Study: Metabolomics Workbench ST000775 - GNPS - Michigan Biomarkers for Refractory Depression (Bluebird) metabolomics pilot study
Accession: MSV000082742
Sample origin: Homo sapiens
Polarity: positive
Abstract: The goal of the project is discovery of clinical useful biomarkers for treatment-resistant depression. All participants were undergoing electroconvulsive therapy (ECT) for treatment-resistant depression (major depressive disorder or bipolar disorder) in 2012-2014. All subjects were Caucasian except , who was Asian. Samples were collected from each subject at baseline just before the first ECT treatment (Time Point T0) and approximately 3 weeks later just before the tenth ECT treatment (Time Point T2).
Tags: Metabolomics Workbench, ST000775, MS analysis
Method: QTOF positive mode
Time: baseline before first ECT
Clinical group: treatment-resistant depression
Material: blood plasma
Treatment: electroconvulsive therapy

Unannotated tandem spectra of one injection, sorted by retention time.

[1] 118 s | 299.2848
57.0716  9
59.0651  12
81.0770  5
96.9545  13
130.9370  67
153.0096  7
169.0847  8
186.9999  100
193.1638  8
217.0094  21
239.0006  30
239.0158  11
243.0628  44
281.2470  8

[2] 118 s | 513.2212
232.9817  9
319.1946  7
457.1517  100
513.2190  83

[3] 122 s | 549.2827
59.0629  15
104.1068  2
183.0439  1
184.0731  4
185.0750  1
195.0363  1
229.0048  1
408.3194  1
435.1693  2
490.2321  1
490.2451  1
531.3635  2
547.5292  1
549.2852  100

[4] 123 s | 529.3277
104.1075  8
162.9451  2
217.0195  3
316.9426  2
327.2817  4
335.1251  3
335.2197  7
445.2030  3
471.3534  2
489.2215  3
490.7856  2
492.3460  13
499.7883  8
529.3289  100

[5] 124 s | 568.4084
104.1073  3
184.0730  13
492.3436  6
510.3541  100
568.4086  10

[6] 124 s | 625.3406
195.0364  3
217.0165  36
237.0833  5
431.1035  3
431.3115  100
510.3503  19
625.3448  67

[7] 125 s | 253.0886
59.0635  34
116.9683  60
134.9800  6
152.9879  3
195.0378  100
253.0914  8

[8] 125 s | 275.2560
57.0746  9
59.0636  19
71.0893  42
85.0990  35
89.0582  71
98.9725  37
107.0718  38
136.9316  58
184.0783  17
217.0202  55
256.9653  100
266.1557  81

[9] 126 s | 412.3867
59.0627  53
87.0495  10
100.1106  17
148.8912  4
149.0213  2
217.0131  66
218.0212  48
232.9825  51
250.9960  3
293.0032  35
352.0392  33
353.2496  13
395.3315  14
412.3885  100

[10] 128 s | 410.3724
59.0631  52
115.0761  3
149.0225  44
151.0746  6
165.0918  3
167.0327  5
217.0205  4
261.1557  4
279.1627  5
369.2081  3
375.2387  3
393.2264  13
393.3228  4
410.3720  100

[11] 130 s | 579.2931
59.0629  16
184.0730  1
213.0564  2
259.0123  3
281.1562  4
299.1544  2
355.2161  2
414.9743  2
465.1788  9
519.1730  3
523.2421  4
561.3608  2
561.5132  4
579.2935  100

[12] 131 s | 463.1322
149.0459  17
167.0505  11
207.0320  44
223.0685  88
265.0180  13
281.0522  99
297.0780  77
342.0120  22
355.0722  100
359.1941  16
402.9433  24
417.3715  14
428.3242  14
463.1381  33

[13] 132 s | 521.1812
59.0635  39
117.0076  13
147.0197  18
195.0417  40
213.0526  46
259.0108  78
401.2114  50
434.1522  20
434.1712  13
465.1758  100
465.2006  33
503.4052  47
504.3233  13
521.1854  84

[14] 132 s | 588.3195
83.0873  2
100.1133  19
321.0269  2
377.0919  6
433.1524  34
532.2540  1
586.4454  1
588.3174  100

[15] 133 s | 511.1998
104.1083  3
184.0730  15
185.0766  4
455.1355  50
493.3428  7
511.1967  100

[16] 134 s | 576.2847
88.0759  14
244.9953  2
321.0308  3
377.0963  6
433.1523  37
453.1748  2
489.2166  5
516.1410  2
516.1917  1
520.2040  2
520.2327  2
559.3912  4
576.2814  100

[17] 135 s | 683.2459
116.9677  9
195.0358  100
427.0109  11
683.2433  80

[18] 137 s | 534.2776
244.9955  15
320.1984  3
321.0227  14
377.0921  12
397.0454  17
430.2982  4
433.1518  92
433.1861  11
439.1166  13
474.2494  36
474.3062  5
475.2705  29
492.2749  8
534.2707  100

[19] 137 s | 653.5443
59.0631  12
184.0718  2
295.1943  29
296.1980  20
313.2016  5
314.2062  4
355.2138  4
356.2180  3
551.4317  9
552.4354  51
570.4432  4
593.4693  3
612.4528  10
653.5415  100

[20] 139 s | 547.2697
59.0624  12
146.9811  6
232.9805  2
341.3024  2
342.3090  7
427.0147  4
433.1640  1
445.0226  1
487.0371  2
487.2773  4
488.2816  22
489.2271  4
545.6108  1
547.2663  100

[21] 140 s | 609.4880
232.9817  15
250.9936  5
293.0048  11
295.1945  7
415.2096  11
489.2218  100
507.2371  7
549.2440  18
574.4451  4
592.4457  3

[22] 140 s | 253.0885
59.0633  43
116.9686  66
134.9789  5
195.0373  100

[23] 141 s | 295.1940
56.9675  1
71.9539  1
114.9570  1
116.9671  4
119.0170  1
133.0265  1
134.9734  1
195.0383  9
196.0402  2
204.1065  1
236.1677  1
237.0823  14
295.1947  100

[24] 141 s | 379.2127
57.0731  13
101.0594  11
119.0797  30
131.0892  14
149.0228  100
161.0951  13
185.0204  13
217.0184  29
249.0538  56
269.2178  24
287.2383  25
319.1942  46
361.2749  14
379.2082  83

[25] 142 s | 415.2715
295.1940  100
313.2037  19
355.2173  26
373.2262  3

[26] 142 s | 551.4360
59.0632  5
295.1943  100
313.2064  19
549.6682  4
551.4349  82

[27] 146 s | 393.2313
59.0645  10
149.0239  17
167.0378  3
217.0215  6
292.2020  11
293.0039  4
293.1790  7
302.1794  18
311.1768  4
319.2016  16
376.2609  100

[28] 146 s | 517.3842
59.0603  2
195.0292  6
223.0528  2
237.1415  7
239.1592  13
279.1111  9
301.2129  2
321.2403  10
323.1158  2
323.2693  3
353.2477  1
405.1263  5
461.1920  5
517.3846  100

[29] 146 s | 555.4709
59.0633  18
195.0334  8
223.0659  18
266.9963  4
268.0062  13
355.0660  18
356.0736  20
361.3697  5
371.1111  10
372.0986  45
497.2801  69
497.3814  6
538.4636  12
555.4680  100

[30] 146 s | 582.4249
104.1069  4
184.0729  11
506.3633  6
524.3698  100
582.4225  13

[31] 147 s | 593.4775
184.0735  6
195.0360  14
399.3150  6
399.3524  5
403.3644  8
533.2755  4
535.3323  10
539.4302  5
557.4535  6
558.4544  17
575.4366  3
575.4662  36
576.4656  15
593.4696  100

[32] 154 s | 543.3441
86.0945  1
104.1062  7
316.9543  2
321.2357  3
341.3076  4
459.2304  2
483.2025  3
490.4393  3
506.3013  3
506.3603  15
508.4334  4
513.8141  4
526.4185  3
543.3455  100

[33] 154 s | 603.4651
321.2105  100
339.2208  14
603.4671  62

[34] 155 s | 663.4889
321.2108  100
339.2216  14
381.2354  9
603.4653  95
663.4844  6

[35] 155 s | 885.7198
321.2098  49
339.2192  7
603.4639  100
885.7219  19

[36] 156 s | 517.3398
116.9643  12
134.9788  6
177.0289  4
195.0374  91
232.9814  5
235.0784  100
237.1468  17
277.1013  6
293.2064  9
459.2740  49
459.3020  8
517.3379  74

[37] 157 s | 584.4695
219.1741  100
220.1776  78
567.4521  7
584.4734  16

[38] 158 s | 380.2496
185.0044  4
251.0514  4
321.2114  100
339.2234  19
363.3069  4
380.2483  17

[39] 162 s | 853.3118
217.0181  28
659.2870  64
853.3117  100

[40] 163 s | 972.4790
581.2419  15
637.3041  100
654.3311  24
972.4808  17

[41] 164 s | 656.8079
525.1804  5
526.1844  5
527.1877  10
581.2424  24
582.2465  10
583.2479  42
584.2526  8
637.3044  66
638.3079  7
639.3105  100
640.3147  24
654.3300  8
656.8102  12

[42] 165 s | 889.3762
59.0633  7
195.0357  31
253.0894  100
695.3596  31
889.3890  26

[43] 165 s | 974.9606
525.1851  3
581.2399  15
637.3057  100
638.3083  10
639.3135  7
640.3133  4
654.3317  18
659.2872  82
966.4481  5
974.9561  60

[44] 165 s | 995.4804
637.3123  11
638.2871  5
659.2852  100
695.3608  64
696.3680  5
698.3989  4
995.4675  11

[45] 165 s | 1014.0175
100.1141  4
581.2560  7
582.2332  6
637.3015  100
638.3140  31
654.3322  24
655.3286  12
659.2666  6
695.3610  75
696.3568  31
736.4167  68
737.4108  49
975.4299  34
1014.0187  48

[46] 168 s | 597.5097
137.0600  20
281.2475  14
327.2264  10
401.3410  7
403.3580  23
404.3599  87
537.2203  13
543.4791  8
544.3707  23
544.4788  9
561.4863  75
562.4898  34
579.4988  100
580.5037  7

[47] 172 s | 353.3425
59.0630  10
123.1159  7
146.8727  17
148.8887  28
151.1467  5
195.0364  7
232.9836  100
233.9892  6
250.9942  20
293.0044  82
294.0046  8
311.0125  9
336.2413  10
353.3417  73

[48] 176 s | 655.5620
59.0627  4
526.1830  7
581.2426  5
582.2422  37
638.3064  100
655.5612  28

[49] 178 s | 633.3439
59.0620  11
253.0908  1
299.1326  2
353.1964  1
453.2065  1
491.2227  1
548.3575  2
571.1823  1
573.2678  3
573.2909  2
616.4232  1
633.3439  100

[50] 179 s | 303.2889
59.0629  20
71.0895  11
107.0761  27
109.0751  11
138.9703  16
181.0195  21
182.9749  11
183.0264  29
196.0873  15
199.0241  4
201.9768  15
220.9764  12
268.1994  9
303.2891  100

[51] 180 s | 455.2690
261.1093  3
321.2096  100
335.2258  19
339.2225  13
395.2452  29
420.3455  5
455.2664  64

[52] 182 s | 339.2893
69.0719  4
79.0561  3
83.0844  3
93.0725  3
95.0889  3
98.9780  3
114.9600  1
116.9671  3
158.9961  12
219.0088  11
234.9257  3
256.9665  22
279.0645  2
339.2861  100

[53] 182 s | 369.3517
95.0894  6
119.0836  6
133.0957  6
135.1155  7
147.1174  3
195.0388  8
309.2154  10
327.2278  7
352.3365  3
369.3528  100

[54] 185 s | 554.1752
207.0318  12
223.0645  34
225.0431  3
266.9982  21
281.0511  25
297.0810  4
299.0601  4
341.0165  4
355.0692  80
371.1007  100
519.1418  5
537.1475  9
537.4384  8
554.1813  20

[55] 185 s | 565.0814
116.9692  3
195.0363  23
310.9958  4
329.0081  12
371.0528  100
565.0845  6

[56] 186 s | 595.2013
59.0620  38
401.1801  10
405.3686  5
437.3885  6
448.3670  3
524.4525  5
541.4601  10
542.4684  12
559.4615  4
560.4771  41
577.4847  7
578.4828  20
595.2023  100

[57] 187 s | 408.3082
81.0203  15
149.0224  18
192.1331  10
195.1230  14
206.1519  11
220.1661  7
221.1748  62
248.1620  10
250.1781  100
266.1725  39
362.3009  25
391.3412  14
406.2913  26
408.3087  99

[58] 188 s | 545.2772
165.0283  4
183.0405  16
229.0015  34
379.1074  11
435.1699  100
545.2781  35

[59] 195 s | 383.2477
309.2130  4
323.2232  100
324.2250  6
341.2339  16
383.2503  22

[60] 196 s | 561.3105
217.0179  100
367.2818  10
561.3101  30

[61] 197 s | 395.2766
59.0628  1
98.9409  3
140.9860  7
158.9930  2
201.0426  27
219.0540  9
395.2780  100

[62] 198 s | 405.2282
59.0649  6
85.1068  2
116.9698  2
195.0313  7
323.2288  52
327.2846  2
341.2357  9
363.2126  5
405.2283  100

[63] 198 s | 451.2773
59.0618  39
137.0162  5
185.1027  4
374.3434  14
389.2598  12
415.3576  3
415.3792  12
416.3476  59
433.3620  9
433.3800  47
434.2241  9
434.3608  49
451.2807  100

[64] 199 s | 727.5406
309.2091  13
323.2255  17
341.2361  4
383.2470  9
443.2675  19
607.4933  20
667.5141  100
727.5299  8

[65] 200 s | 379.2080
71.0887  13
101.0612  10
119.0669  8
149.0234  100
151.1012  13
217.0177  43
232.0715  11
258.9662  9
336.1818  14
338.1962  16
361.3525  9
361.3755  13
362.3443  26
379.2036  27

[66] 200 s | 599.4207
219.1737  90
220.1772  100
221.1806  39
314.9874  4
539.2349  11
582.3853  12

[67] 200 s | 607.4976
323.2262  98
341.2357  21
547.2585  6
607.4958  100

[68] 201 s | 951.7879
323.2236  6
607.4960  14
667.5120  100
951.7839  24

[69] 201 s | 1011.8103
309.2106  3
667.5147  100
727.4503  4
727.5356  16
951.7646  11
1011.8073  80

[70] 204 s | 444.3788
59.0627  78
323.2279  3
324.2287  10
384.2486  2
444.3794  100

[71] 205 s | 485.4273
59.0643  17
100.1121  88
172.0820  8
195.0397  14
268.2992  13
323.2301  56
324.2296  99
326.2888  41
341.2444  8
342.2383  34
467.3745  17
468.3651  12
468.4216  9
485.4298  100

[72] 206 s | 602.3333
217.0158  91
217.1654  13
219.1754  20
221.1750  41
250.1813  45
408.3097  100
415.2565  18
455.3503  14
482.2077  14
497.9669  15
542.2232  31
543.2568  67
585.4314  21
585.4844  16

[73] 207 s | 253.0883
59.0627  43
116.9683  58
134.9797  6
195.0357  100
253.0885  10

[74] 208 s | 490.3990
59.0623  3
100.1109  6
166.0497  19
208.0936  5
374.2951  4
405.2555  3
430.3326  19
431.2439  7
432.3490  60
448.3242  4
448.3506  14
472.4100  8
473.2914  3
490.3977  100

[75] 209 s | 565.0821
116.9696  3
195.0362  24
268.9495  3
310.9946  3
329.0070  13
353.0475  4
371.0524  100
565.0859  8

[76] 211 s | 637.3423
133.0882  1
165.0299  2
229.1002  1
241.0559  1
297.1179  1
297.1363  1
353.1879  6
502.8164  1
525.1605  1
525.2053  3
525.2274  1
581.2729  14
628.9492  3
637.3377  100

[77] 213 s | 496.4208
89.0604  6
133.0861  10
177.1095  7
184.0725  19
283.1736  53
419.2669  6
419.3598  5
443.3493  10
461.3481  9
461.3640  13
478.3298  5
479.3857  21
479.4185  5
496.4202  100

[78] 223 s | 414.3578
83.0883  12
97.1020  12
121.0999  9
165.0919  12
294.0103  10
315.3053  28
317.3188  14
333.3141  53
335.3322  44
351.3274  22
361.3116  37
379.3187  57
397.3312  77
414.3528  100

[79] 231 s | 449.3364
59.0628  97
195.0389  6
431.3875  4
449.3376  100

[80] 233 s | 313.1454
65.0404  6
91.0549  93
149.0234  100
205.0857  25
239.0670  6
271.9377  4
295.2265  8
313.1422  31

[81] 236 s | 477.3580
59.0624  10
117.0094  9
147.0171  7
165.0284  10
183.0425  31
195.0357  10
229.0002  75
379.1049  15
416.9978  18
435.1696  100
459.3583  21
459.4061  7
460.2841  19
477.3604  45

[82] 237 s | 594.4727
100.1122  16
184.0736  2
259.0714  2
279.2336  21
405.3680  3
523.4500  4
523.4854  2
541.4724  7
559.4695  28
577.2705  2
577.4714  5
577.4847  6
577.5059  4
594.4716  100

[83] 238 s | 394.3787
59.0628  100
133.0846  4
149.0241  8
195.1245  12
232.9798  12
293.0012  10
377.2581  14
377.2856  3
377.3254  12
394.3806  47

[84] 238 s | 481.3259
59.0628  16
59.0719  4
193.0562  5
195.0334  12
257.0033  6
277.0846  8
281.0479  4
282.0504  10
287.3170  8
327.2893  100
333.0444  4
446.3806  4
464.3864  13
481.3212  37

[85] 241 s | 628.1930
207.0325  5
223.0631  24
241.0726  3
266.9985  20
281.0508  18
297.0818  8
341.0172  17
355.0697  87
371.1013  100
389.1126  3
429.0864  15
445.1198  30
593.1563  9
628.1930  53

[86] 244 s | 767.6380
117.0909  4
175.1324  9
233.1742  7
291.2155  5
483.3531  100
750.6079  27
767.6354  52

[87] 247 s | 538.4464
59.0624  1
86.0980  2
100.1119  31
104.1084  2
147.0634  3
207.0293  8
223.0673  8
281.0514  7
281.0670  3
297.1022  3
431.0663  4
478.3328  4
538.4404  100

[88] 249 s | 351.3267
59.0633  36
95.0838  7
123.1307  15
149.0214  55
232.9800  100
293.0096  58
333.3069  82
333.3237  37
334.1552  25
334.2223  50

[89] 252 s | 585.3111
116.9675  11
195.0355  100
568.4428  4
585.3092  15

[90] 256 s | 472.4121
59.0623  100
107.0870  8
195.0373  14
222.9056  12
227.1832  18
337.2422  11
352.2635  8
370.2674  8
391.3925  23
409.4112  44
413.2552  42
413.2751  18
437.3688  22
455.3575  17

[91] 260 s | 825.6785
117.0915  4
175.1327  8
233.1753  8
291.2156  5
541.3918  100
808.6507  34
825.6721  63
